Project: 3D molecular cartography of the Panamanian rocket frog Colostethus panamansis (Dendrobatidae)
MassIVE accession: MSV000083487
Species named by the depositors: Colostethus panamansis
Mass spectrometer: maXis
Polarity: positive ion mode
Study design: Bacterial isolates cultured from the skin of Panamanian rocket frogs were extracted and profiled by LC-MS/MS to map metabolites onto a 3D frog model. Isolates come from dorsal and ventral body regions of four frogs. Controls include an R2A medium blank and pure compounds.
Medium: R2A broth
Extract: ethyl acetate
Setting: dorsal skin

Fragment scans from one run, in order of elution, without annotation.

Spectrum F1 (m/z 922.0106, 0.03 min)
| m/z | rel. int. |
|---|---|
| 243.021 | 6 |
| 343.963 | 6 |
| 526.072 | 5 |
| 576.368 | 5 |
| 615.734 | 6 |
| 618.869 | 7 |
| 622.016 | 5 |
| 622.084 | 5 |
| 744.014 | 5 |
| 922.014 | 100 |

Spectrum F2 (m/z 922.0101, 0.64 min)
| m/z | rel. int. |
|---|---|
| 133.028 | 6 |
| 205.112 | 5 |
| 224.080 | 5 |
| 398.791 | 7 |
| 462.018 | 13 |
| 480.962 | 4 |
| 497.937 | 4 |
| 558.873 | 6 |
| 577.014 | 5 |
| 608.881 | 7 |
| 622.022 | 5 |
| 654.723 | 5 |
| 731.713 | 5 |
| 922.007 | 100 |

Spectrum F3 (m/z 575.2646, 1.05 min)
| m/z | rel. int. |
|---|---|
| 198.111 | 7 |
| 214.112 | 5 |
| 216.123 | 100 |
| 217.125 | 10 |
| 232.119 | 18 |
| 234.133 | 56 |
| 235.140 | 4 |
| 378.186 | 10 |
| 396.188 | 23 |
| 521.232 | 4 |
| 539.235 | 6 |
| 557.250 | 13 |
| 558.255 | 4 |
| 575.265 | 39 |

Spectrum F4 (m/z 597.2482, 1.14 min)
| m/z | rel. int. |
|---|---|
| 106.951 | 9 |
| 122.925 | 32 |
| 174.938 | 10 |
| 190.913 | 9 |
| 226.950 | 8 |
| 242.925 | 39 |
| 258.900 | 32 |
| 313.134 | 9 |
| 315.152 | 11 |
| 357.164 | 8 |
| 433.180 | 6 |
| 435.189 | 17 |
| 477.203 | 20 |
| 597.247 | 100 |

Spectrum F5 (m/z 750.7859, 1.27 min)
| m/z | rel. int. |
|---|---|
| 122.924 | 41 |
| 174.937 | 10 |
| 190.911 | 23 |
| 206.886 | 9 |
| 242.925 | 67 |
| 258.898 | 100 |
| 260.895 | 17 |
| 274.872 | 32 |
| 276.871 | 7 |
| 326.886 | 13 |
| 378.898 | 10 |
| 394.872 | 20 |
| 410.849 | 10 |
| 462.860 | 8 |

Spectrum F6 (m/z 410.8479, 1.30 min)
| m/z | rel. int. |
|---|---|
| 114.091 | 3 |
| 122.924 | 73 |
| 124.922 | 6 |
| 144.100 | 3 |
| 190.912 | 7 |
| 198.111 | 18 |
| 206.883 | 4 |
| 216.122 | 100 |
| 232.119 | 3 |
| 234.133 | 23 |
| 235.130 | 3 |
| 341.168 | 4 |
| 377.194 | 9 |
| 395.200 | 4 |

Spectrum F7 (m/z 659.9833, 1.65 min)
| m/z | rel. int. |
|---|---|
| 189.087 | 100 |
| 212.130 | 15 |
| 317.147 | 20 |
| 543.237 | 18 |
| 587.238 | 20 |
| 604.241 | 15 |
| 605.237 | 75 |
| 606.237 | 21 |
| 622.260 | 14 |
| 623.247 | 60 |
| 624.245 | 21 |
| 640.258 | 17 |
| 641.257 | 73 |
| 642.257 | 29 |

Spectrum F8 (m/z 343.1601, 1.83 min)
| m/z | rel. int. |
|---|---|
| 97.028 | 7 |
| 109.030 | 4 |
| 116.072 | 5 |
| 126.057 | 5 |
| 127.086 | 100 |
| 128.088 | 6 |
| 155.081 | 19 |
| 180.076 | 5 |
| 181.100 | 8 |
| 183.109 | 5 |
| 189.089 | 52 |
| 225.122 | 4 |
| 286.141 | 17 |
| 290.150 | 7 |

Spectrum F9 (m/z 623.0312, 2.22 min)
| m/z | rel. int. |
|---|---|
| 289.941 | 5 |
| 291.940 | 4 |
| 331.954 | 10 |
| 351.962 | 6 |
| 393.969 | 17 |
| 413.977 | 11 |
| 415.973 | 11 |
| 455.987 | 17 |
| 475.994 | 18 |
| 477.990 | 31 |
| 540.006 | 80 |
| 541.012 | 9 |
| 558.017 | 30 |
| 623.032 | 100 |

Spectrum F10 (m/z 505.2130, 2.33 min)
| m/z | rel. int. |
|---|---|
| 112.051 | 50 |
| 127.085 | 23 |
| 138.057 | 21 |
| 189.091 | 29 |
| 205.097 | 100 |
| 206.105 | 24 |
| 233.091 | 59 |
| 235.108 | 77 |
| 253.118 | 88 |
| 281.111 | 18 |
| 286.142 | 28 |
| 421.172 | 70 |
| 451.178 | 43 |
| 469.183 | 19 |

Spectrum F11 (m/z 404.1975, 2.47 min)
| m/z | rel. int. |
|---|---|
| 102.058 | 14 |
| 112.049 | 35 |
| 141.064 | 23 |
| 195.113 | 80 |
| 205.092 | 29 |
| 207.109 | 18 |
| 223.107 | 50 |
| 225.123 | 67 |
| 241.082 | 18 |
| 253.122 | 16 |
| 254.150 | 27 |
| 320.160 | 100 |
| 321.162 | 38 |
| 322.137 | 30 |

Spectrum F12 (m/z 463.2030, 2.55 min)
| m/z | rel. int. |
|---|---|
| 138.055 | 18 |
| 155.080 | 16 |
| 169.100 | 14 |
| 205.096 | 100 |
| 206.101 | 17 |
| 233.092 | 52 |
| 235.109 | 19 |
| 244.128 | 31 |
| 253.117 | 55 |
| 254.113 | 22 |
| 263.103 | 20 |
| 301.145 | 17 |
| 379.163 | 65 |
| 380.162 | 22 |

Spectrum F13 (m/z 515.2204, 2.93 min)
| m/z | rel. int. |
|---|---|
| 140.078 | 10 |
| 152.084 | 11 |
| 155.048 | 30 |
| 172.072 | 15 |
| 187.071 | 13 |
| 205.080 | 19 |
| 269.127 | 14 |
| 294.119 | 11 |
| 311.151 | 19 |
| 344.150 | 9 |
| 351.140 | 20 |
| 386.178 | 58 |
| 456.174 | 10 |
| 515.223 | 100 |

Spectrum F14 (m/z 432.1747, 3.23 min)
| m/z | rel. int. |
|---|---|
| 145.057 | 17 |
| 153.064 | 15 |
| 155.080 | 9 |
| 167.081 | 9 |
| 173.055 | 19 |
| 181.092 | 9 |
| 189.084 | 100 |
| 190.085 | 22 |
| 199.067 | 9 |
| 199.111 | 11 |
| 211.112 | 12 |
| 260.114 | 13 |
| 378.195 | 9 |
| 387.178 | 13 |

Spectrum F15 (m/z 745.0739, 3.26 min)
| m/z | rel. int. |
|---|---|
| 112.050 | 100 |
| 113.055 | 10 |
| 171.075 | 9 |
| 213.083 | 6 |
| 324.066 | 60 |
| 325.064 | 20 |
| 346.047 | 11 |
| 353.182 | 6 |
| 422.263 | 6 |
| 572.941 | 9 |
| 622.031 | 12 |
| 623.045 | 9 |
| 679.534 | 7 |
| 694.292 | 7 |

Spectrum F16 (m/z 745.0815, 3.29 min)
| m/z | rel. int. |
|---|---|
| 112.051 | 100 |
| 113.050 | 9 |
| 324.061 | 63 |
| 325.060 | 9 |
| 338.200 | 11 |
| 449.931 | 6 |
| 493.749 | 6 |
| 532.253 | 6 |
| 575.242 | 6 |
| 609.863 | 6 |
| 622.030 | 19 |
| 628.783 | 6 |
| 629.094 | 7 |
| 647.119 | 7 |

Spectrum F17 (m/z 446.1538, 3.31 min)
| m/z | rel. int. |
|---|---|
| 133.059 | 6 |
| 143.080 | 7 |
| 152.056 | 100 |
| 176.058 | 23 |
| 188.085 | 6 |
| 189.089 | 6 |
| 194.070 | 30 |
| 218.065 | 9 |
| 260.076 | 9 |
| 278.091 | 15 |
| 296.103 | 12 |
| 314.114 | 41 |
| 315.114 | 15 |
| 346.039 | 16 |

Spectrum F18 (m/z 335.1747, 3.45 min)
| m/z | rel. int. |
|---|---|
| 130.055 | 14 |
| 154.053 | 17 |
| 159.111 | 100 |
| 181.101 | 15 |
| 189.094 | 18 |
| 197.100 | 14 |
| 228.123 | 12 |
| 235.093 | 13 |
| 237.094 | 12 |
| 253.119 | 28 |
| 268.144 | 12 |
| 279.146 | 13 |
| 301.146 | 12 |
| 335.173 | 25 |

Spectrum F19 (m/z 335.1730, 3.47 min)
| m/z | rel. int. |
|---|---|
| 148.060 | 12 |
| 159.076 | 10 |
| 159.113 | 100 |
| 175.117 | 14 |
| 181.067 | 11 |
| 181.100 | 12 |
| 189.089 | 26 |
| 191.091 | 13 |
| 201.127 | 16 |
| 209.094 | 14 |
| 225.134 | 10 |
| 253.117 | 27 |
| 268.140 | 11 |
| 301.138 | 11 |

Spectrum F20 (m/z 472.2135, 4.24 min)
| m/z | rel. int. |
|---|---|
| 140.076 | 11 |
| 170.048 | 10 |
| 187.071 | 16 |
| 205.082 | 22 |
| 208.111 | 8 |
| 209.091 | 21 |
| 233.105 | 8 |
| 251.116 | 12 |
| 297.174 | 7 |
| 303.137 | 10 |
| 308.134 | 7 |
| 343.167 | 18 |
| 454.207 | 10 |
| 472.213 | 100 |

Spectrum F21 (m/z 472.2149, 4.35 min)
| m/z | rel. int. |
|---|---|
| 130.051 | 7 |
| 148.059 | 10 |
| 152.083 | 7 |
| 170.046 | 9 |
| 187.075 | 10 |
| 205.083 | 17 |
| 209.089 | 15 |
| 251.115 | 18 |
| 268.140 | 22 |
| 286.149 | 7 |
| 308.136 | 9 |
| 343.174 | 24 |
| 344.160 | 7 |
| 472.215 | 100 |

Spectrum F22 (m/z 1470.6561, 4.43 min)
| m/z | rel. int. |
|---|---|
| 98.986 | 18 |
| 149.870 | 8 |
| 196.963 | 84 |
| 245.074 | 11 |
| 294.938 | 100 |
| 296.937 | 7 |
| 392.914 | 64 |
| 441.039 | 10 |
| 490.890 | 76 |
| 588.866 | 57 |
| 590.881 | 9 |
| 686.843 | 36 |
| 784.814 | 25 |
| 882.809 | 11 |

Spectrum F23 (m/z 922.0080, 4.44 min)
| m/z | rel. int. |
|---|---|
| 136.943 | 6 |
| 234.910 | 5 |
| 270.942 | 5 |
| 286.159 | 5 |
| 350.892 | 19 |
| 430.860 | 40 |
| 434.679 | 4 |
| 435.834 | 4 |
| 471.250 | 6 |
| 532.847 | 5 |
| 647.078 | 5 |
| 652.994 | 7 |
| 790.009 | 4 |
| 922.018 | 100 |

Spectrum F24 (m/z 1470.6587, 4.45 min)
| m/z | rel. int. |
|---|---|
| 98.984 | 10 |
| 196.961 | 76 |
| 245.076 | 3 |
| 294.938 | 75 |
| 388.225 | 4 |
| 392.913 | 100 |
| 394.914 | 4 |
| 490.894 | 70 |
| 588.867 | 52 |
| 686.843 | 32 |
| 784.826 | 17 |
| 882.801 | 22 |
| 980.774 | 8 |
| 1078.770 | 8 |

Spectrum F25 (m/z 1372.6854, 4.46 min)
| m/z | rel. int. |
|---|---|
| 98.987 | 11 |
| 113.030 | 5 |
| 196.962 | 70 |
| 294.939 | 97 |
| 343.053 | 7 |
| 392.914 | 100 |
| 441.035 | 9 |
| 490.895 | 71 |
| 588.870 | 53 |
| 590.880 | 4 |
| 686.856 | 25 |
| 784.820 | 22 |
| 882.802 | 5 |
| 980.772 | 4 |

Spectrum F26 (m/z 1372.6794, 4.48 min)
| m/z | rel. int. |
|---|---|
| 196.964 | 77 |
| 198.969 | 5 |
| 294.939 | 76 |
| 296.946 | 4 |
| 341.159 | 4 |
| 343.058 | 4 |
| 392.915 | 89 |
| 490.895 | 100 |
| 492.900 | 12 |
| 588.876 | 35 |
| 590.864 | 6 |
| 686.848 | 32 |
| 784.819 | 10 |
| 882.807 | 4 |

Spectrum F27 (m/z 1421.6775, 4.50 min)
| m/z | rel. int. |
|---|---|
| 98.983 | 10 |
| 196.960 | 100 |
| 245.080 | 5 |
| 294.938 | 69 |
| 343.052 | 5 |
| 392.911 | 66 |
| 441.038 | 5 |
| 490.895 | 54 |
| 588.870 | 43 |
| 686.835 | 25 |
| 784.825 | 18 |
| 882.799 | 7 |
| 980.768 | 12 |
| 1078.757 | 7 |

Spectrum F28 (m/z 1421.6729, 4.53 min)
| m/z | rel. int. |
|---|---|
| 98.983 | 10 |
| 196.960 | 100 |
| 196.997 | 7 |
| 294.938 | 76 |
| 392.913 | 62 |
| 394.928 | 5 |
| 445.843 | 4 |
| 490.890 | 46 |
| 588.865 | 32 |
| 686.846 | 27 |
| 688.827 | 4 |
| 784.833 | 10 |
| 882.802 | 13 |
| 980.808 | 5 |

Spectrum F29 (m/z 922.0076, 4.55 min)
| m/z | rel. int. |
|---|---|
| 332.884 | 7 |
| 350.904 | 8 |
| 381.172 | 4 |
| 386.155 | 4 |
| 430.211 | 4 |
| 430.865 | 15 |
| 430.961 | 4 |
| 475.206 | 4 |
| 479.704 | 4 |
| 528.827 | 4 |
| 532.321 | 3 |
| 580.795 | 3 |
| 789.994 | 5 |
| 922.009 | 100 |

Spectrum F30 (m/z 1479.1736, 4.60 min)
| m/z | rel. int. |
|---|---|
| 98.984 | 13 |
| 196.963 | 71 |
| 294.937 | 100 |
| 311.963 | 25 |
| 392.916 | 82 |
| 490.895 | 35 |
| 588.868 | 27 |
| 605.883 | 10 |
| 686.861 | 14 |
| 703.880 | 22 |
| 784.815 | 10 |
| 801.848 | 10 |
| 1095.770 | 10 |
| 1100.734 | 11 |

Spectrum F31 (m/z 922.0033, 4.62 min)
| m/z | rel. int. |
|---|---|
| 332.887 | 4 |
| 335.692 | 4 |
| 350.898 | 17 |
| 368.914 | 4 |
| 385.685 | 3 |
| 430.860 | 35 |
| 432.877 | 4 |
| 448.873 | 5 |
| 481.233 | 3 |
| 534.795 | 3 |
| 598.755 | 3 |
| 627.279 | 4 |
| 689.647 | 4 |
| 922.008 | 100 |

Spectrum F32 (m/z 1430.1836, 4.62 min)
| m/z | rel. int. |
|---|---|
| 196.961 | 100 |
| 213.982 | 7 |
| 294.937 | 58 |
| 392.921 | 34 |
| 414.901 | 14 |
| 490.896 | 26 |
| 507.922 | 17 |
| 588.863 | 17 |
| 610.854 | 8 |
| 686.845 | 14 |
| 703.878 | 14 |
| 801.841 | 12 |
| 882.795 | 12 |
| 899.814 | 9 |

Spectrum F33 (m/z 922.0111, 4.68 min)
| m/z | rel. int. |
|---|---|
| 270.927 | 5 |
| 332.886 | 13 |
| 338.907 | 4 |
| 350.826 | 4 |
| 350.895 | 13 |
| 368.898 | 5 |
| 430.859 | 20 |
| 433.956 | 7 |
| 445.831 | 7 |
| 528.842 | 5 |
| 579.747 | 4 |
| 623.771 | 5 |
| 790.013 | 4 |
| 922.008 | 100 |

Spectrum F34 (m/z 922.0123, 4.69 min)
| m/z | rel. int. |
|---|---|
| 196.956 | 4 |
| 234.915 | 4 |
| 332.883 | 12 |
| 334.888 | 4 |
| 350.898 | 14 |
| 384.184 | 3 |
| 430.860 | 22 |
| 432.674 | 4 |
| 448.879 | 6 |
| 528.064 | 4 |
| 528.857 | 5 |
| 565.955 | 3 |
| 790.239 | 3 |
| 922.009 | 100 |

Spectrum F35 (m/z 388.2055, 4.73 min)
| m/z | rel. int. |
|---|---|
| 125.074 | 22 |
| 179.119 | 100 |
| 180.117 | 12 |
| 207.110 | 60 |
| 208.105 | 16 |
| 209.129 | 51 |
| 210.127 | 11 |
| 238.158 | 15 |
| 268.165 | 8 |
| 304.165 | 60 |
| 305.165 | 14 |
| 316.167 | 9 |
| 334.179 | 8 |
| 352.189 | 14 |

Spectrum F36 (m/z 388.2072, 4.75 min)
| m/z | rel. int. |
|---|---|
| 179.116 | 44 |
| 180.127 | 13 |
| 195.106 | 8 |
| 202.087 | 8 |
| 207.110 | 25 |
| 209.130 | 44 |
| 238.160 | 19 |
| 289.167 | 7 |
| 304.166 | 100 |
| 305.179 | 13 |
| 316.164 | 10 |
| 334.183 | 18 |
| 352.184 | 13 |
| 370.200 | 16 |

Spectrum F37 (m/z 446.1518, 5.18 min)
| m/z | rel. int. |
|---|---|
| 152.057 | 100 |
| 164.058 | 8 |
| 177.056 | 6 |
| 194.065 | 27 |
| 195.070 | 6 |
| 249.870 | 16 |
| 267.883 | 17 |
| 278.093 | 9 |
| 285.890 | 26 |
| 296.097 | 12 |
| 314.111 | 43 |
| 328.069 | 7 |
| 347.847 | 8 |
| 365.851 | 9 |

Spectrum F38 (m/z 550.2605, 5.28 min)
| m/z | rel. int. |
|---|---|
| 179.120 | 28 |
| 207.111 | 11 |
| 209.124 | 31 |
| 211.104 | 13 |
| 304.164 | 25 |
| 352.193 | 12 |
| 370.170 | 11 |
| 395.212 | 11 |
| 412.216 | 24 |
| 496.235 | 37 |
| 514.237 | 100 |
| 516.245 | 23 |
| 532.238 | 18 |
| 550.252 | 18 |

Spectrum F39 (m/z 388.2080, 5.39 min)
| m/z | rel. int. |
|---|---|
| 179.118 | 90 |
| 180.118 | 10 |
| 207.110 | 46 |
| 208.114 | 9 |
| 209.129 | 69 |
| 210.132 | 17 |
| 226.150 | 10 |
| 304.167 | 100 |
| 305.166 | 12 |
| 316.168 | 9 |
| 334.177 | 23 |
| 352.193 | 21 |
| 370.190 | 10 |
| 388.206 | 9 |

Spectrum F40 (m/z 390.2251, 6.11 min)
| m/z | rel. int. |
|---|---|
| 179.116 | 84 |
| 181.132 | 36 |
| 183.144 | 14 |
| 207.112 | 50 |
| 209.128 | 100 |
| 210.128 | 25 |
| 211.144 | 20 |
| 226.153 | 14 |
| 228.174 | 15 |
| 238.155 | 66 |
| 240.169 | 17 |
| 304.163 | 49 |
| 306.180 | 72 |
| 354.198 | 17 |

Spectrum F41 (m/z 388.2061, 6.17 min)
| m/z | rel. int. |
|---|---|
| 112.079 | 9 |
| 179.119 | 57 |
| 181.135 | 40 |
| 207.114 | 29 |
| 209.129 | 93 |
| 211.148 | 18 |
| 226.161 | 8 |
| 238.154 | 100 |
| 239.156 | 27 |
| 304.164 | 47 |
| 306.183 | 47 |
| 334.171 | 11 |
| 336.191 | 10 |
| 388.204 | 10 |

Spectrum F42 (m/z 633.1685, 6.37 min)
| m/z | rel. int. |
|---|---|
| 110.063 | 2 |
| 136.062 | 91 |
| 137.064 | 5 |
| 256.097 | 2 |
| 268.104 | 100 |
| 269.109 | 12 |
| 333.158 | 2 |
| 435.180 | 2 |
| 438.908 | 2 |
| 522.245 | 2 |
| 568.923 | 2 |
| 584.246 | 2 |
| 587.933 | 2 |
| 597.234 | 3 |

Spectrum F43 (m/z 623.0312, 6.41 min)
| m/z | rel. int. |
|---|---|
| 289.942 | 6 |
| 331.952 | 11 |
| 351.959 | 8 |
| 393.971 | 21 |
| 413.979 | 11 |
| 415.973 | 14 |
| 455.984 | 16 |
| 457.983 | 6 |
| 475.994 | 21 |
| 477.988 | 33 |
| 540.006 | 83 |
| 541.009 | 10 |
| 558.016 | 28 |
| 623.031 | 100 |

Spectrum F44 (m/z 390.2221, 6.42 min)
| m/z | rel. int. |
|---|---|
| 136.061 | 14 |
| 179.119 | 30 |
| 181.135 | 76 |
| 183.146 | 18 |
| 207.111 | 30 |
| 209.128 | 83 |
| 211.144 | 35 |
| 238.155 | 51 |
| 239.160 | 23 |
| 268.104 | 18 |
| 304.168 | 21 |
| 306.181 | 100 |
| 336.193 | 22 |
| 354.210 | 17 |

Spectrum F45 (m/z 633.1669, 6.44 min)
| m/z | rel. int. |
|---|---|
| 136.062 | 71 |
| 137.067 | 7 |
| 268.104 | 100 |
| 269.108 | 17 |
| 557.219 | 2 |

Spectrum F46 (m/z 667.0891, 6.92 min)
| m/z | rel. int. |
|---|---|
| 94.986 | 3 |
| 209.114 | 3 |
| 263.143 | 3 |
| 285.010 | 3 |
| 424.181 | 3 |
| 440.188 | 3 |
| 500.260 | 3 |
| 540.006 | 17 |
| 561.251 | 4 |
| 605.269 | 3 |
| 617.794 | 3 |
| 622.031 | 100 |
| 623.033 | 15 |
| 624.024 | 3 |

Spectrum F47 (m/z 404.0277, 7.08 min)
| m/z | rel. int. |
|---|---|
| 98.036 | 9 |
| 112.052 | 100 |
| 119.050 | 7 |
| 137.107 | 7 |
| 159.071 | 9 |
| 175.102 | 7 |
| 192.104 | 6 |
| 207.897 | 6 |
| 208.135 | 12 |
| 222.087 | 7 |
| 225.106 | 7 |
| 247.063 | 7 |
| 306.053 | 6 |
| 363.655 | 9 |

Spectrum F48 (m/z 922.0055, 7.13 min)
| m/z | rel. int. |
|---|---|
| 106.973 | 100 |
| 182.043 | 97 |
| 215.136 | 95 |
| 216.148 | 69 |
| 229.133 | 98 |
| 251.105 | 75 |
| 254.074 | 72 |
| 254.167 | 83 |
| 299.107 | 88 |
| 348.066 | 81 |
| 353.098 | 83 |
| 375.237 | 81 |
| 514.795 | 81 |
| 517.544 | 69 |

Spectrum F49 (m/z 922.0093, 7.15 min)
| m/z | rel. int. |
|---|---|
| 248.019 | 8 |
| 257.932 | 10 |
| 348.065 | 13 |
| 476.211 | 6 |
| 499.080 | 6 |
| 499.181 | 6 |
| 567.192 | 6 |
| 567.627 | 7 |
| 572.243 | 6 |
| 597.974 | 7 |
| 687.300 | 6 |
| 744.075 | 8 |
| 911.044 | 6 |
| 922.016 | 100 |

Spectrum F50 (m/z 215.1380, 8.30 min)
| m/z | rel. int. |
|---|---|
| 107.061 | 6 |
| 110.070 | 11 |
| 116.070 | 11 |
| 125.071 | 100 |
| 126.074 | 9 |
| 133.076 | 13 |
| 153.066 | 8 |
| 158.078 | 8 |
| 159.085 | 8 |
| 173.105 | 31 |
| 183.072 | 7 |
| 187.120 | 8 |
| 195.074 | 34 |
| 198.100 | 21 |

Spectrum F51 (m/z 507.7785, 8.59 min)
| m/z | rel. int. |
|---|---|
| 120.080 | 21 |
| 155.081 | 33 |
| 183.149 | 23 |
| 213.124 | 38 |
| 217.133 | 100 |
| 218.136 | 15 |
| 245.129 | 35 |
| 322.176 | 38 |
| 337.223 | 28 |
| 343.701 | 13 |
| 352.185 | 46 |
| 365.218 | 16 |
| 367.709 | 13 |
| 376.714 | 34 |

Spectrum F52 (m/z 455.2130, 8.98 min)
| m/z | rel. int. |
|---|---|
| 167.080 | 7 |
| 169.136 | 6 |
| 181.096 | 7 |
| 183.147 | 6 |
| 195.077 | 7 |
| 197.130 | 14 |
| 199.143 | 7 |
| 211.107 | 9 |
| 213.088 | 5 |
| 215.139 | 100 |
| 216.141 | 14 |
| 227.139 | 58 |
| 228.142 | 11 |
| 261.124 | 22 |

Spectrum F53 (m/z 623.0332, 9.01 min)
| m/z | rel. int. |
|---|---|
| 289.943 | 4 |
| 331.954 | 10 |
| 351.959 | 7 |
| 393.967 | 17 |
| 413.978 | 10 |
| 415.971 | 10 |
| 455.989 | 14 |
| 457.984 | 5 |
| 475.992 | 19 |
| 477.989 | 29 |
| 540.006 | 79 |
| 541.007 | 8 |
| 558.016 | 24 |
| 623.032 | 100 |

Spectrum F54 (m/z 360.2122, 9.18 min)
| m/z | rel. int. |
|---|---|
| 136.039 | 5 |
| 155.117 | 19 |
| 184.096 | 16 |
| 200.094 | 7 |
| 201.123 | 100 |
| 202.125 | 7 |
| 209.056 | 7 |
| 215.148 | 4 |
| 227.061 | 4 |
| 229.121 | 7 |
| 245.187 | 6 |
| 249.087 | 17 |
| 273.126 | 8 |
| 302.131 | 5 |

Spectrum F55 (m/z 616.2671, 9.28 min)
| m/z | rel. int. |
|---|---|
| 102.054 | 46 |
| 148.060 | 16 |
| 166.053 | 100 |
| 181.097 | 52 |
| 197.127 | 92 |
| 209.091 | 58 |
| 211.107 | 17 |
| 215.137 | 26 |
| 279.137 | 39 |
| 338.134 | 81 |
| 339.127 | 17 |
| 390.169 | 27 |
| 423.222 | 54 |
| 451.220 | 19 |

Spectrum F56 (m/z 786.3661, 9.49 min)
| m/z | rel. int. |
|---|---|
| 213.088 | 60 |
| 214.090 | 6 |
| 229.155 | 100 |
| 230.157 | 13 |
| 284.124 | 36 |
| 285.130 | 4 |
| 300.187 | 5 |
| 372.155 | 6 |
| 487.183 | 27 |
| 488.187 | 9 |
| 512.274 | 10 |
| 513.274 | 4 |
| 530.221 | 4 |
| 558.216 | 13 |

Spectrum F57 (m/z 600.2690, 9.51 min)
| m/z | rel. int. |
|---|---|
| 102.055 | 36 |
| 150.059 | 17 |
| 181.096 | 54 |
| 197.128 | 57 |
| 198.130 | 14 |
| 209.092 | 60 |
| 210.096 | 13 |
| 215.139 | 34 |
| 263.142 | 16 |
| 310.141 | 19 |
| 338.135 | 100 |
| 339.136 | 18 |
| 423.221 | 30 |
| 424.228 | 10 |

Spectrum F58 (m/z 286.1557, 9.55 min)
| m/z | rel. int. |
|---|---|
| 126.051 | 5 |
| 130.066 | 100 |
| 131.065 | 11 |
| 140.034 | 4 |
| 140.103 | 4 |
| 157.004 | 4 |
| 169.075 | 7 |
| 170.062 | 8 |
| 196.112 | 5 |
| 197.026 | 4 |
| 199.090 | 5 |
| 239.092 | 7 |
| 240.240 | 4 |
| 267.082 | 14 |

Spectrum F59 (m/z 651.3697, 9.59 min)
| m/z | rel. int. |
|---|---|
| 136.062 | 10 |
| 167.117 | 10 |
| 183.149 | 10 |
| 195.114 | 12 |
| 211.108 | 9 |
| 211.141 | 16 |
| 280.202 | 16 |
| 308.194 | 14 |
| 322.175 | 21 |
| 323.178 | 11 |
| 330.201 | 24 |
| 392.219 | 11 |
| 427.254 | 100 |
| 428.256 | 21 |

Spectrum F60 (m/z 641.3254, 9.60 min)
| m/z | rel. int. |
|---|---|
| 120.081 | 31 |
| 183.149 | 100 |
| 209.092 | 13 |
| 211.143 | 25 |
| 217.132 | 15 |
| 229.156 | 36 |
| 245.128 | 13 |
| 266.113 | 13 |
| 286.177 | 61 |
| 330.218 | 34 |
| 425.220 | 18 |
| 433.245 | 20 |
| 453.213 | 13 |
| 538.300 | 19 |

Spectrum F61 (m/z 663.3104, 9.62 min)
| m/z | rel. int. |
|---|---|
| 120.078 | 2 |
| 224.073 | 1 |
| 229.150 | 1 |
| 244.093 | 1 |
| 308.157 | 2 |
| 364.180 | 2 |
| 493.194 | 2 |
| 550.219 | 2 |
| 560.286 | 9 |
| 561.285 | 3 |
| 601.299 | 1 |
| 606.282 | 4 |
| 622.030 | 2 |
| 663.312 | 100 |

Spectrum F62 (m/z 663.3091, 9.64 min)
| m/z | rel. int. |
|---|---|
| 120.083 | 4 |
| 143.080 | 2 |
| 183.149 | 2 |
| 220.098 | 2 |
| 308.155 | 2 |
| 378.203 | 2 |
| 455.207 | 2 |
| 467.210 | 2 |
| 493.199 | 3 |
| 560.276 | 12 |
| 561.285 | 4 |
| 606.289 | 3 |
| 622.023 | 4 |
| 663.311 | 100 |

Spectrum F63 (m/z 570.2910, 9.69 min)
| m/z | rel. int. |
|---|---|
| 120.082 | 5 |
| 136.061 | 7 |
| 166.089 | 4 |
| 167.118 | 3 |
| 183.110 | 5 |
| 225.122 | 4 |
| 247.117 | 3 |
| 263.139 | 100 |
| 264.142 | 14 |
| 308.162 | 7 |
| 314.186 | 6 |
| 360.193 | 65 |
| 361.194 | 16 |
| 362.202 | 4 |

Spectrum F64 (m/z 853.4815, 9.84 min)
| m/z | rel. int. |
|---|---|
| 183.149 | 100 |
| 211.146 | 38 |
| 266.113 | 47 |
| 385.186 | 97 |
| 413.182 | 99 |
| 414.185 | 28 |
| 441.307 | 70 |
| 442.309 | 25 |
| 510.238 | 55 |
| 595.326 | 85 |
| 596.323 | 45 |
| 623.319 | 74 |
| 624.321 | 27 |
| 736.413 | 34 |

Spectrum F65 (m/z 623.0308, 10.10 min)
| m/z | rel. int. |
|---|---|
| 289.943 | 7 |
| 331.956 | 10 |
| 351.962 | 8 |
| 393.970 | 22 |
| 413.976 | 16 |
| 415.971 | 14 |
| 455.987 | 17 |
| 457.984 | 5 |
| 475.993 | 23 |
| 477.990 | 33 |
| 540.005 | 86 |
| 541.007 | 14 |
| 558.017 | 31 |
| 623.032 | 100 |

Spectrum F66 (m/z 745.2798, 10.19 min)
| m/z | rel. int. |
|---|---|
| 120.078 | 42 |
| 159.090 | 15 |
| 182.079 | 15 |
| 235.107 | 32 |
| 245.094 | 100 |
| 246.095 | 25 |
| 302.113 | 86 |
| 303.119 | 20 |
| 329.148 | 36 |
| 399.141 | 16 |
| 417.142 | 78 |
| 418.151 | 32 |
| 536.218 | 21 |
| 564.209 | 16 |

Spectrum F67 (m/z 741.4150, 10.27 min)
| m/z | rel. int. |
|---|---|
| 130.061 | 14 |
| 227.120 | 15 |
| 245.087 | 21 |
| 255.115 | 34 |
| 256.114 | 13 |
| 283.111 | 100 |
| 284.112 | 14 |
| 302.112 | 25 |
| 380.163 | 90 |
| 381.164 | 15 |
| 417.147 | 11 |
| 465.251 | 16 |
| 466.263 | 12 |
| 493.247 | 31 |

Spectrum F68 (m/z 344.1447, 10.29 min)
| m/z | rel. int. |
|---|---|
| 96.082 | 10 |
| 109.106 | 9 |
| 113.033 | 17 |
| 113.111 | 10 |
| 130.065 | 11 |
| 132.104 | 13 |
| 141.102 | 100 |
| 142.098 | 12 |
| 152.061 | 9 |
| 185.073 | 9 |
| 211.101 | 30 |
| 212.110 | 12 |
| 231.064 | 9 |
| 240.236 | 14 |

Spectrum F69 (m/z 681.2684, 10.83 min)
| m/z | rel. int. |
|---|---|
| 163.089 | 6 |
| 197.091 | 6 |
| 349.200 | 7 |
| 372.134 | 6 |
| 589.255 | 6 |
| 591.275 | 34 |
| 622.020 | 6 |
| 635.267 | 12 |
| 637.264 | 7 |
| 677.460 | 5 |
| 678.456 | 16 |
| 679.257 | 7 |
| 679.462 | 23 |
| 681.266 | 100 |

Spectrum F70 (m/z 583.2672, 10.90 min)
| m/z | rel. int. |
|---|---|
| 95.049 | 7 |
| 166.045 | 8 |
| 175.087 | 8 |
| 267.169 | 7 |
| 302.118 | 10 |
| 339.257 | 6 |
| 350.145 | 6 |
| 423.178 | 8 |
| 427.111 | 7 |
| 537.269 | 9 |
| 558.022 | 12 |
| 581.314 | 7 |
| 581.360 | 9 |
| 583.269 | 100 |

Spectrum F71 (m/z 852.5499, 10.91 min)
| m/z | rel. int. |
|---|---|
| 162.988 | 5 |
| 164.014 | 6 |
| 219.064 | 5 |
| 220.041 | 15 |
| 237.219 | 9 |
| 284.140 | 5 |
| 304.073 | 5 |
| 315.124 | 6 |
| 508.147 | 7 |
| 535.221 | 5 |
| 538.174 | 7 |
| 549.487 | 100 |
| 550.489 | 37 |
| 551.539 | 5 |

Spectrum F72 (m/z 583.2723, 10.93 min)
| m/z | rel. int. |
|---|---|
| 135.029 | 9 |
| 166.087 | 8 |
| 174.079 | 8 |
| 216.031 | 8 |
| 245.089 | 12 |
| 267.052 | 8 |
| 282.081 | 8 |
| 286.185 | 10 |
| 357.157 | 11 |
| 434.197 | 8 |
| 457.227 | 8 |
| 521.245 | 9 |
| 537.266 | 9 |
| 583.275 | 100 |

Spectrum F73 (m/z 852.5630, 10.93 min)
| m/z | rel. int. |
|---|---|
| 136.060 | 6 |
| 188.091 | 7 |
| 239.237 | 9 |
| 306.860 | 6 |
| 315.130 | 11 |
| 396.220 | 6 |
| 415.183 | 6 |
| 426.108 | 9 |
| 535.228 | 6 |
| 549.491 | 100 |
| 550.491 | 35 |
| 551.468 | 7 |
| 768.511 | 9 |
| 816.524 | 6 |

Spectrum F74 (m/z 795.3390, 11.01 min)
| m/z | rel. int. |
|---|---|
| 120.086 | 7 |
| 136.071 | 6 |
| 229.086 | 4 |
| 272.171 | 5 |
| 287.149 | 5 |
| 341.152 | 6 |
| 437.192 | 5 |
| 550.201 | 4 |
| 554.189 | 4 |
| 705.356 | 7 |
| 749.321 | 8 |
| 750.338 | 5 |
| 793.338 | 5 |
| 795.339 | 100 |

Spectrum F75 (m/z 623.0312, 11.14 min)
| m/z | rel. int. |
|---|---|
| 331.957 | 9 |
| 351.961 | 5 |
| 393.971 | 16 |
| 395.968 | 5 |
| 413.977 | 15 |
| 415.972 | 12 |
| 455.990 | 18 |
| 457.984 | 5 |
| 475.994 | 22 |
| 477.989 | 36 |
| 540.006 | 95 |
| 541.012 | 12 |
| 558.019 | 27 |
| 623.031 | 100 |

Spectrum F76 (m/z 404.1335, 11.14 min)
| m/z | rel. int. |
|---|---|
| 113.071 | 6 |
| 118.093 | 8 |
| 119.002 | 7 |
| 133.065 | 8 |
| 135.993 | 6 |
| 136.062 | 100 |
| 164.991 | 12 |
| 171.010 | 12 |
| 191.108 | 9 |
| 213.016 | 8 |
| 213.107 | 6 |
| 215.080 | 7 |
| 225.041 | 14 |
| 402.297 | 7 |

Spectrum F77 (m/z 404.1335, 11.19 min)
| m/z | rel. int. |
|---|---|
| 119.032 | 8 |
| 136.060 | 100 |
| 149.000 | 5 |
| 164.993 | 5 |
| 171.012 | 15 |
| 213.016 | 14 |
| 223.060 | 7 |
| 225.046 | 15 |
| 226.048 | 7 |
| 229.164 | 5 |
| 233.189 | 6 |
| 297.077 | 7 |
| 300.700 | 7 |
| 401.288 | 6 |

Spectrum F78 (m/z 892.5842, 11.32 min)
| m/z | rel. int. |
|---|---|
| 152.066 | 5 |
| 162.074 | 6 |
| 188.085 | 6 |
| 233.229 | 5 |
| 251.233 | 6 |
| 265.254 | 6 |
| 304.093 | 6 |
| 547.209 | 5 |
| 560.508 | 7 |
| 563.492 | 13 |
| 589.521 | 100 |
| 590.526 | 55 |
| 591.523 | 17 |
| 808.547 | 6 |

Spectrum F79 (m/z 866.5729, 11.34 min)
| m/z | rel. int. |
|---|---|
| 220.032 | 9 |
| 233.230 | 5 |
| 239.237 | 5 |
| 268.059 | 10 |
| 304.086 | 7 |
| 305.068 | 5 |
| 404.134 | 4 |
| 510.181 | 6 |
| 563.506 | 100 |
| 564.500 | 25 |
| 565.510 | 13 |
| 567.494 | 8 |
| 588.561 | 5 |
| 782.530 | 5 |

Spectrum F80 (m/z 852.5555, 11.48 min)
| m/z | rel. int. |
|---|---|
| 206.102 | 9 |
| 220.038 | 6 |
| 223.058 | 5 |
| 227.133 | 6 |
| 237.217 | 7 |
| 268.055 | 7 |
| 286.079 | 5 |
| 304.081 | 7 |
| 547.460 | 6 |
| 548.478 | 5 |
| 549.486 | 100 |
| 550.491 | 44 |
| 551.493 | 19 |
| 769.507 | 8 |

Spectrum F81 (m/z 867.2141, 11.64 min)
| m/z | rel. int. |
|---|---|
| 95.088 | 4 |
| 103.075 | 9 |
| 147.104 | 5 |
| 188.089 | 5 |
| 220.041 | 7 |
| 304.083 | 5 |
| 325.274 | 4 |
| 554.008 | 100 |
| 555.009 | 10 |
| 556.002 | 7 |
| 563.500 | 69 |
| 564.502 | 28 |
| 565.512 | 5 |
| 686.093 | 5 |

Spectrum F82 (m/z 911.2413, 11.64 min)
| m/z | rel. int. |
|---|---|
| 103.076 | 7 |
| 147.093 | 6 |
| 213.098 | 6 |
| 326.059 | 6 |
| 516.202 | 6 |
| 529.234 | 7 |
| 554.007 | 100 |
| 555.008 | 20 |
| 556.006 | 7 |
| 559.520 | 8 |
| 722.364 | 6 |
| 831.545 | 7 |
| 909.423 | 8 |
| 911.237 | 14 |

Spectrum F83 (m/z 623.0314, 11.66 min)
| m/z | rel. int. |
|---|---|
| 269.935 | 6 |
| 331.954 | 10 |
| 351.961 | 8 |
| 393.969 | 21 |
| 413.978 | 13 |
| 415.972 | 15 |
| 455.988 | 23 |
| 475.992 | 20 |
| 477.991 | 31 |
| 478.982 | 7 |
| 540.007 | 90 |
| 541.009 | 12 |
| 558.017 | 24 |
| 623.034 | 100 |

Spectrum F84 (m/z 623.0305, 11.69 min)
| m/z | rel. int. |
|---|---|
| 331.953 | 10 |
| 351.959 | 10 |
| 353.952 | 6 |
| 393.969 | 18 |
| 413.977 | 13 |
| 415.972 | 11 |
| 455.985 | 20 |
| 457.980 | 7 |
| 475.994 | 22 |
| 477.988 | 32 |
| 540.006 | 90 |
| 541.005 | 15 |
| 558.015 | 37 |
| 623.031 | 100 |

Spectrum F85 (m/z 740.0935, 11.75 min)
| m/z | rel. int. |
|---|---|
| 141.172 | 11 |
| 164.011 | 37 |
| 202.082 | 11 |
| 242.133 | 26 |
| 367.163 | 9 |
| 390.118 | 8 |
| 577.521 | 19 |
| 578.518 | 11 |
| 588.535 | 9 |
| 599.494 | 22 |
| 600.513 | 11 |
| 603.538 | 21 |
| 738.515 | 13 |
| 740.093 | 100 |

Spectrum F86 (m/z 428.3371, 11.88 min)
| m/z | rel. int. |
|---|---|
| 97.098 | 90 |
| 109.042 | 58 |
| 119.082 | 59 |
| 121.099 | 55 |
| 147.114 | 70 |
| 154.092 | 59 |
| 172.118 | 63 |
| 196.062 | 56 |
| 196.169 | 59 |
| 211.140 | 58 |
| 250.076 | 55 |
| 301.294 | 100 |
| 336.337 | 53 |
| 386.196 | 58 |

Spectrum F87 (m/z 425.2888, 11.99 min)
| m/z | rel. int. |
|---|---|
| 109.103 | 4 |
| 171.014 | 4 |
| 174.079 | 4 |
| 188.070 | 5 |
| 237.106 | 4 |
| 244.075 | 4 |
| 253.151 | 4 |
| 326.170 | 4 |
| 332.185 | 4 |
| 333.124 | 6 |
| 364.160 | 4 |
| 375.313 | 4 |
| 423.149 | 4 |
| 425.284 | 100 |

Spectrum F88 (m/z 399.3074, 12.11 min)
| m/z | rel. int. |
|---|---|
| 115.075 | 3 |
| 123.119 | 3 |
| 129.099 | 3 |
| 193.066 | 3 |
| 194.071 | 3 |
| 202.057 | 3 |
| 253.151 | 3 |
| 257.151 | 3 |
| 259.145 | 4 |
| 287.129 | 3 |
| 291.175 | 11 |
| 336.231 | 10 |
| 380.267 | 3 |
| 399.308 | 100 |

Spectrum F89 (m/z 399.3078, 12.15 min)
| m/z | rel. int. |
|---|---|
| 107.087 | 4 |
| 149.136 | 4 |
| 177.092 | 4 |
| 223.145 | 3 |
| 243.078 | 4 |
| 247.028 | 4 |
| 254.072 | 4 |
| 279.171 | 4 |
| 291.179 | 3 |
| 336.226 | 3 |
| 337.098 | 7 |
| 380.319 | 4 |
| 397.157 | 3 |
| 399.309 | 100 |

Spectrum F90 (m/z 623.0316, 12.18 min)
| m/z | rel. int. |
|---|---|
| 289.944 | 8 |
| 331.953 | 14 |
| 351.960 | 8 |
| 393.972 | 19 |
| 413.976 | 16 |
| 415.974 | 14 |
| 455.990 | 19 |
| 457.984 | 7 |
| 475.995 | 21 |
| 477.988 | 43 |
| 540.005 | 90 |
| 541.005 | 12 |
| 558.014 | 31 |
| 623.033 | 100 |

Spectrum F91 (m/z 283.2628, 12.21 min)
| m/z | rel. int. |
|---|---|
| 97.098 | 20 |
| 134.096 | 100 |
| 135.123 | 17 |
| 136.080 | 17 |
| 144.047 | 23 |
| 150.089 | 20 |
| 168.057 | 22 |
| 203.140 | 17 |
| 211.136 | 42 |
| 225.163 | 28 |
| 228.139 | 21 |
| 238.157 | 19 |
| 247.093 | 19 |
| 263.165 | 18 |
